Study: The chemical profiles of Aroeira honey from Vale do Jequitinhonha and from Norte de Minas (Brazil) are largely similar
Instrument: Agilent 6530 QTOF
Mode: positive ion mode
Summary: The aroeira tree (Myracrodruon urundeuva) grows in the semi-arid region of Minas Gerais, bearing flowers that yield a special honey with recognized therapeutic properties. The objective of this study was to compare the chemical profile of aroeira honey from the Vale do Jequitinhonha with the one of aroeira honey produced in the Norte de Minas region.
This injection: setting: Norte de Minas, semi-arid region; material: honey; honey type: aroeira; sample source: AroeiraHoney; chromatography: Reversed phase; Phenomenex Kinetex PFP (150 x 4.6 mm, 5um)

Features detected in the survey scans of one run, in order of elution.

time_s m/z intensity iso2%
469 137.965 1.3e3 -
470 234.111 1.2e3 -
470 299.165 1.1e3 -
471 275.111 2.8e3 -
471 257.093 1.7e3 -
471 338.143 1.9e3 -
471 445.796 1.7e3 -
471 100.932 1.7e3 -
471 129.102 1.4e3 -
472 158.060 3.0e3 -
472 175.087 1.9e3 -
472 441.062 1.1e3 -
472 351.083 1.5e3 -
472 170.997 1.5e3 -
472 197.071 1.2e3 -
473 382.144 1.1e3 -
473 217.104 1.4e3 -
473 127.072 1.1e3 -
473 144.102 1.1e3 -
474 365.104 1.1e3 -
475 146.060 2.2e3 -
475 105.033 1.2e3 -
475 277.115 1.1e3 -
475 170.994 1.1e3 -
475 363.117 1.6e3 -
475 225.109 1.5e3 -
476 112.956 1.6e3 -
476 122.966 1.0e3 -
477 231.120 2.9e3 -
477 343.135 1.4e3 -
477 303.140 1.1e3 -
477 149.058 3.5e3 -
477 289.118 3.1e3 -
477 368.155 1.2e3 -
477 137.964 1.1e3 -
477 280.050 1.1e3 -
478 120.056 4.5e3 -
478 387.162 4.1e3 -
478 107.049 3.8e3 -
478 119.049 2.7e3 -
478 117.058 2.6e3 -
478 429.135 2.5e3 -
478 147.045 1.2e3 -
478 403.136 1.2e3 -
478 261.042 1.1e3 -
478 451.117 1.1e3 -
478 240.061 4.9e3 -
478 234.045 4.5e3 -
478 371.167 3.9e3 -
478 218.079 3.1e3 -
478 359.123 2.5e3 -
478 279.158 1.7e3 -
478 521.175 1.6e3 -
478 122.035 1.1e3 -
478 292.004 1.1e3 -
479 501.158 3.2e3 -
479 305.152 1.9e3 -
479 332.022 1.4e3 -
479 314.161 1.4e3 -
479 244.097 1.2e3 -
479 324.158 1.1e3 -
479 533.215 1.1e3 -
479 365.107 1.7e3 -
479 108.081 1.4e3 -
479 485.127 1.3e3 -
479 320.131 1.2e3 -
479 376.080 1.1e3 -
480 185.109 1.2e3 -
480 140.961 1.2e3 -
480 391.206 1.1e3 -
480 323.160 3.9e3 -
480 315.155 1.4e3 -
480 296.153 1.2e3 -
480 499.188 1.2e3 -
481 310.129 3.0e3 -
481 445.796 1.8e3 -
481 351.079 1.4e3 -
481 223.069 1.4e3 -
481 253.098 1.3e3 -
481 143.032 1.1e3 -
481 349.140 2.7e3 -
481 289.091 1.5e3 -
481 152.981 1.3e3 -
481 330.187 1.2e3 -
481 109.028 1.1e3 -
481 419.318 1.1e3 -
482 319.129 4.5e3 -
482 545.127 1.3e3 -
482 581.092 1.1e3 -
482 231.122 2.5e3 -
482 228.102 2.1e3 -
482 296.148 1.8e3 -
483 309.097 4.9e3 -
483 165.054 2.2e3 -
483 387.118 1.6e3 -
483 383.074 1.4e3 -
483 216.124 1.4e3 -
483 438.224 1.3e3 -
483 175.085 1.3e3 -
483 151.074 1.4e3 -
483 281.101 1.4e3 -
483 141.959 1.3e3 -
484 530.206 1.2e3 -
484 114.092 3.3e3 -
484 258.076 2.6e3 -
485 469.132 1.5e3 -
485 140.958 1.0e3 -
485 194.117 1.0e3 -
485 192.102 4.9e3 -
485 153.140 1.6e3 -
486 132.081 3.7e3 -
486 112.956 1.5e3 -
486 296.147 1.4e3 -
486 238.106 1.4e3 -
486 178.087 2.7e3 -
486 127.039 2.1e3 -
486 152.903 1.3e3 -
486 323.073 1.1e3 -
487 227.127 2.4e3 -
487 100.957 1.8e3 -
487 223.060 1.6e3 -
487 120.954 1.5e3 -
487 104.050 1.1e3 -
488 351.078 1.5e3 -
488 321.140 1.1e3 -
488 242.092 3.0e3 -
489 244.942 2.1e3 -
489 153.138 1.4e3 -
489 485.211 1.1e3 -
489 257.092 4.3e3 -
489 204.065 1.9e3 -
489 356.136 1.6e3 -
489 126.968 1.4e3 -
489 273.126 1.3e3 -
490 320.186 3.4e3 -
490 266.139 3.2e3 -
490 329.174 2.9e3 -
490 150.128 2.0e3 -
490 122.968 1.3e3 -
490 267.141 1.1e3 -
490 261.043 1.1e3 -
491 327.135 4.6e3 -
491 201.103 4.3e3 -
491 315.158 2.0e3 -
491 129.102 1.2e3 -
491 579.290 1.2e3 -
491 204.980 1.1e3 -
491 161.060 2.2e3 -
493 121.101 1.1e3 -
493 943.991 2.2e3 -
493 179.069 1.5e3 -
493 313.175 1.4e3 -
493 125.096 1.2e3 -
494 451.171 3.2e3 -
494 122.970 1.1e3 -
494 135.042 1.0e3 -
494 347.125 2.3e3 -
494 325.272 1.2e3 -
495 183.098 1.1e3 -
495 276.124 2.3e3 -
495 109.030 1.1e3 -
496 321.145 4.0e3 -
496 353.302 1.6e3 -
496 259.112 1.3e3 -
496 331.130 3.3e3 -
496 218.065 2.1e3 -
496 238.098 1.6e3 -
496 411.115 1.2e3 -
497 303.136 4.5e3 -
497 213.065 1.2e3 -
497 236.129 3.0e3 -
497 211.086 2.2e3 -
497 317.184 1.3e3 -
498 138.964 1.3e3 -
498 294.134 1.1e3 -
498 205.096 1.0e3 -
498 257.188 4.3e3 -
498 135.044 2.5e3 -
498 290.113 2.1e3 -
498 398.182 2.0e3 -
498 174.077 1.4e3 -
499 190.123 4.3e3 -
499 325.164 1.2e3 -
499 158.097 1.2e3 -
499 347.128 1.3e3 -
500 355.186 2.6e3 -
500 109.069 1.1e3 -
500 324.163 4.8e3 -
500 360.105 2.1e3 -
500 329.116 1.1e3 -
501 167.034 1.7e3 -
501 410.136 1.4e3 -
501 140.957 1.2e3 -
501 223.098 1.1e3 -
501 217.107 1.0e3 -
501 128.952 2.2e3 -
501 185.108 1.7e3 -
501 272.188 1.2e3 -
502 273.185 1.4e3 -
502 451.171 1.1e3 -
